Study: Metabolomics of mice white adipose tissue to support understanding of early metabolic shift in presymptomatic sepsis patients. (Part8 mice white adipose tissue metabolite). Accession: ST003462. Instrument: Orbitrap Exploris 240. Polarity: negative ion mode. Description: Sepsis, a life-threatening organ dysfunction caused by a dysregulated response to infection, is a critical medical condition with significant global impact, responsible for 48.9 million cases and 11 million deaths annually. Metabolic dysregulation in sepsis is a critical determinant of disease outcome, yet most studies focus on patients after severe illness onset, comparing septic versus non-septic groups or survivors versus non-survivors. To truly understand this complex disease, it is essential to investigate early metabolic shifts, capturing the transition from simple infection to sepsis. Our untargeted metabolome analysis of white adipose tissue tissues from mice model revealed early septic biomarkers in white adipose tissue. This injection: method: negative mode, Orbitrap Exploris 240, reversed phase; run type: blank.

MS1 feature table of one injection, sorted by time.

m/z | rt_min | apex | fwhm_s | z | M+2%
480.811 | 13.87 | 3.8e4 | 22 | - | -
168.836 | 13.87 | 3.7e4 | 32 | - | -
320.834 | 13.87 | 3.5e4 | 26 | - | -
128.871 | 13.87 | 3.2e4 | 6 | - | -
657.717 | 13.87 | 2.9e4 | 7 | - | -
308.864 | 13.88 | 3.9e4 | 36 | - | -
238.858 | 13.88 | 3.1e4 | 7 | - | -
611.717 | 13.88 | 3.0e4 | 8 | - | -
539.825 | 13.88 | 2.8e4 | 7 | - | -
250.900 | 13.88 | 2.6e4 | 7 | - | -
266.896 | 13.89 | 4.5e4 | 19 | - | -
244.884 | 13.89 | 4.3e4 | 46 | - | -
610.809 | 13.89 | 4.1e4 | 7 | - | -
451.808 | 13.89 | 4.1e4 | 26 | - | -
225.799 | 13.89 | 3.4e4 | 7 | - | -
217.859 | 13.89 | 2.9e4 | 6 | - | -
483.792 | 13.89 | 2.6e4 | 6 | - | -
236.880 | 13.89 | 2.6e4 | 6 | - | -
388.890 | 13.89 | 2.6e4 | 13 | - | -
365.884 | 13.90 | 4.6e4 | 55 | - | -
187.889 | 13.90 | 4.2e4 | 49 | - | -
271.874 | 13.91 | 4.3e4 | 51 | - | -
417.849 | 13.91 | 4.0e4 | 18 | - | -
134.988 | 13.91 | 3.6e4 | 16 | - | -
372.901 | 13.91 | 3.5e4 | 7 | - | -
142.929 | 13.91 | 3.3e4 | 26 | - | -
256.921 | 13.91 | 3.1e4 | 8 | - | -
237.959 | 13.91 | 3.0e4 | 7 | - | -
262.858 | 13.91 | 2.8e4 | 8 | - | -
178.904 | 13.91 | 2.8e4 | 8 | - | -
525.771 | 13.91 | 2.7e4 | 12 | - | -
756.741 | 13.93 | 2.9e4 | 11 | - | -
327.906 | 13.93 | 2.9e4 | 13 | - | -
172.830 | 13.93 | 2.8e4 | 8 | - | -
312.836 | 13.94 | 6.6e4 | 7 | - | -
212.921 | 13.94 | 5.3e4 | 20 | - | -
203.074 | 13.94 | 4.7e4 | 10 | - | -
178.961 | 13.94 | 4.0e4 | 7 | - | -
222.841 | 13.94 | 3.8e4 | 9 | - | -
342.825 | 13.94 | 3.6e4 | 29 | - | -
147.935 | 13.94 | 3.5e4 | 23 | - | -
261.901 | 13.94 | 3.5e4 | 5 | - | -
384.935 | 13.94 | 3.4e4 | 26 | - | -
157.863 | 13.94 | 3.4e4 | 23 | - | -
285.853 | 13.94 | 3.0e4 | 5 | - | -
561.865 | 13.95 | 4.1e4 | 22 | - | -
344.864 | 13.95 | 2.9e4 | 21 | - | -
673.742 | 13.96 | 5.6e4 | 86 | - | -
619.767 | 13.96 | 5.4e4 | 23 | - | -
248.922 | 13.96 | 4.5e4 | 43 | - | -
660.709 | 13.96 | 4.4e4 | 5 | - | -
321.872 | 13.96 | 4.3e4 | 11 | - | -
500.784 | 13.96 | 4.3e4 | 5 | - | -
214.880 | 13.96 | 4.2e4 | 11 | - | -
437.814 | 13.96 | 3.6e4 | 17 | - | -
318.798 | 13.96 | 3.4e4 | 7 | - | -
136.872 | 13.96 | 3.4e4 | 13 | - | -
236.920 | 13.96 | 3.2e4 | 23 | - | -
100.953 | 13.96 | 3.2e4 | 7 | - | -
556.720 | 13.96 | 3.1e4 | 4 | - | -
678.796 | 13.96 | 2.8e4 | 5 | - | -
432.182 | 13.96 | 2.6e4 | 4 | - | -
398.887 | 13.96 | 2.5e4 | 8 | - | -
228.897 | 13.97 | 3.8e4 | 20 | - | -
328.891 | 13.97 | 3.4e4 | 13 | - | -
488.778 | 13.97 | 3.2e4 | 9 | - | -
132.959 | 13.97 | 3.2e4 | 5 | - | -
562.777 | 13.97 | 2.8e4 | 12 | - | -
102.934 | 13.98 | 9.6e4 | 14 | - | -
204.018 | 13.98 | 4.6e4 | 76 | - | -
262.858 | 13.98 | 4.3e4 | 16 | - | -
544.819 | 13.98 | 3.8e4 | 5 | - | -
343.893 | 13.98 | 3.6e4 | 10 | - | -
594.838 | 13.98 | 3.5e4 | 12 | - | -
224.909 | 13.99 | 4.5e4 | 15 | - | -
147.939 | 13.99 | 3.2e4 | 39 | - | -
178.949 | 13.99 | 3.2e4 | 4 | - | -
89.005 | 14.00 | 2.7e4 | 6 | - | -
358.841 | 14.01 | 5.8e4 | 55 | - | -
276.896 | 14.01 | 4.0e4 | 28 | - | -
330.827 | 14.01 | 3.2e4 | 9 | - | -
177.952 | 14.01 | 3.2e4 | 9 | - | -
321.889 | 14.01 | 2.8e4 | 9 | - | -
209.928 | 14.01 | 2.7e4 | 17 | - | -
238.859 | 14.02 | 3.1e4 | 7 | - | -
330.899 | 14.02 | 2.9e4 | 5 | - | -
384.874 | 14.03 | 5.2e4 | 18 | - | -
189.940 | 14.03 | 3.8e4 | 7 | - | -
748.724 | 14.03 | 3.4e4 | 11 | - | -
426.103 | 14.03 | 3.1e4 | 11 | - | -
290.890 | 14.03 | 2.9e4 | 5 | - | -
217.859 | 14.03 | 2.6e4 | 5 | - | -
394.817 | 14.03 | 2.5e4 | 6 | - | -
114.949 | 14.05 | 4.8e4 | 43 | - | -
216.871 | 14.05 | 4.6e4 | 11 | - | -
138.899 | 14.05 | 3.6e4 | 41 | - | -
340.203 | 14.05 | 3.5e4 | 14 | - | -
535.807 | 14.05 | 3.4e4 | 13 | - | -
118.993 | 14.05 | 3.2e4 | 17 | - | -
147.942 | 14.05 | 3.2e4 | 13 | - | -
156.895 | 14.05 | 2.5e4 | 5 | - | -
178.961 | 14.06 | 4.1e4 | 16 | - | -
285.853 | 14.06 | 3.4e4 | 4 | - | -
184.890 | 14.06 | 3.4e4 | 12 | - | -
350.858 | 14.06 | 3.3e4 | 4 | - | -
541.824 | 14.07 | 4.1e4 | 11 | - | -
130.984 | 14.07 | 3.2e4 | 8 | - | -
191.946 | 14.07 | 2.8e4 | 11 | - | -
304.915 | 14.08 | 4.5e4 | 4 | - | -
230.905 | 14.08 | 3.8e4 | 13 | - | -
432.182 | 14.08 | 3.2e4 | 6 | - | -
191.937 | 14.08 | 2.7e4 | 7 | - | -
369.877 | 14.08 | 2.7e4 | 4 | - | -
372.901 | 14.08 | 2.5e4 | 4 | - | -
162.934 | 14.09 | 4.1e4 | 8 | - | -
367.877 | 14.09 | 3.9e4 | 12 | - | -
305.910 | 14.09 | 3.3e4 | 3 | - | -
450.843 | 14.09 | 3.3e4 | 10 | - | -
217.872 | 14.09 | 3.0e4 | 8 | - | -
260.981 | 14.09 | 2.7e4 | 8 | - | -
177.962 | 14.09 | 2.7e4 | 18 | - | -
225.799 | 14.10 | 5.7e4 | 14 | - | -
259.872 | 14.10 | 5.4e4 | 6 | - | -
222.841 | 14.10 | 4.6e4 | 22 | - | -
174.952 | 14.10 | 3.9e4 | 46 | - | -
202.929 | 14.10 | 3.8e4 | 24 | - | -
251.938 | 14.10 | 3.6e4 | 20 | - | -
135.895 | 14.10 | 3.4e4 | 5 | - | -
115.957 | 14.10 | 3.4e4 | 5 | - | -
660.711 | 14.10 | 3.3e4 | 5 | - | -
131.935 | 14.10 | 3.0e4 | 7 | - | -
493.819 | 14.10 | 2.9e4 | 7 | - | -
166.920 | 14.10 | 2.8e4 | 6 | - | -
482.811 | 14.10 | 2.5e4 | 5 | - | -
165.894 | 14.11 | 3.4e4 | 7 | - | -
500.785 | 14.11 | 2.8e4 | 6 | - | -
324.835 | 14.12 | 5.0e4 | 78 | - | -
89.941 | 14.12 | 4.6e4 | 40 | - | -
550.800 | 14.12 | 3.4e4 | 16 | - | -
257.920 | 14.13 | 4.8e4 | 72 | - | -
654.806 | 14.13 | 4.5e4 | 11 | - | -
385.164 | 14.13 | 3.8e4 | 7 | - | -
624.708 | 14.13 | 3.2e4 | 7 | - | -
466.796 | 14.13 | 3.0e4 | 22 | - | -
644.850 | 14.13 | 2.9e4 | 5 | - | -
462.877 | 14.15 | 6.4e4 | 16 | - | -
306.859 | 14.16 | 3.3e4 | 6 | - | -
748.724 | 14.17 | 3.9e4 | 8 | - | -
186.934 | 14.17 | 3.9e4 | 26 | - | -
527.808 | 14.17 | 3.4e4 | 16 | - | -
143.914 | 14.17 | 3.2e4 | 18 | - | -
130.940 | 14.17 | 3.0e4 | 7 | - | -
437.814 | 14.18 | 3.5e4 | 6 | - | -
246.908 | 14.18 | 2.7e4 | 5 | - | -
134.875 | 14.18 | 2.6e4 | 3 | - | -
318.891 | 14.18 | 2.5e4 | 5 | - | -
519.778 | 14.19 | 4.6e4 | 15 | - | -
146.884 | 14.19 | 4.5e4 | 35 | - | -
407.879 | 14.19 | 3.4e4 | 7 | - | -
156.895 | 14.19 | 3.3e4 | 5 | - | -
214.880 | 14.19 | 2.8e4 | 3 | - | -
101.981 | 14.20 | 3.5e4 | 7 | - | -
186.114 | 14.20 | 3.5e4 | 6 | - | -
350.858 | 14.20 | 3.3e4 | 7 | - | -
287.939 | 14.20 | 3.0e4 | 3 | - | -
292.883 | 14.20 | 2.8e4 | 5 | - | -
165.844 | 14.21 | 4.6e4 | 31 | - | -
507.876 | 14.21 | 3.9e4 | 13 | - | -
522.776 | 14.21 | 3.4e4 | 17 | - | -
355.849 | 14.21 | 3.2e4 | 9 | - | -
494.817 | 14.21 | 2.7e4 | 9 | - | -
193.997 | 14.22 | 3.5e4 | 8 | - | -
538.802 | 14.22 | 3.5e4 | 11 | - | -
598.855 | 14.22 | 3.0e4 | 6 | - | -
181.977 | 14.22 | 2.5e4 | 4 | - | -
204.974 | 14.23 | 3.6e4 | 13 | - | -
579.812 | 14.23 | 3.5e4 | 7 | - | -
250.884 | 14.23 | 3.4e4 | 11 | - | -
790.696 | 14.23 | 3.4e4 | 16 | - | -
690.750 | 14.23 | 3.2e4 | 5 | - | -
191.946 | 14.24 | 3.8e4 | 11 | - | -
544.819 | 14.24 | 3.7e4 | 11 | - | -
155.897 | 14.24 | 3.5e4 | 4 | - | -
678.795 | 14.24 | 3.0e4 | 7 | - | -
285.853 | 14.25 | 3.8e4 | 14 | - | -
474.781 | 14.25 | 3.6e4 | 48 | - | -
321.889 | 14.25 | 3.3e4 | 7 | - | -
208.977 | 14.25 | 3.2e4 | 13 | - | -
142.929 | 14.27 | 4.9e4 | 21 | - | -
132.923 | 14.27 | 4.5e4 | 20 | - | -
235.827 | 14.27 | 4.2e4 | 20 | - | -
86.947 | 14.27 | 4.1e4 | 16 | - | -
228.897 | 14.27 | 4.0e4 | 16 | - | -
385.163 | 14.27 | 3.7e4 | 14 | - | -
418.846 | 14.27 | 3.1e4 | 13 | - | -
199.851 | 14.28 | 5.1e4 | 32 | - | -
135.895 | 14.28 | 3.8e4 | 8 | - | -
260.902 | 14.28 | 3.8e4 | 54 | - | -
588.819 | 14.28 | 3.6e4 | 3 | - | -
594.837 | 14.28 | 3.2e4 | 8 | - | -
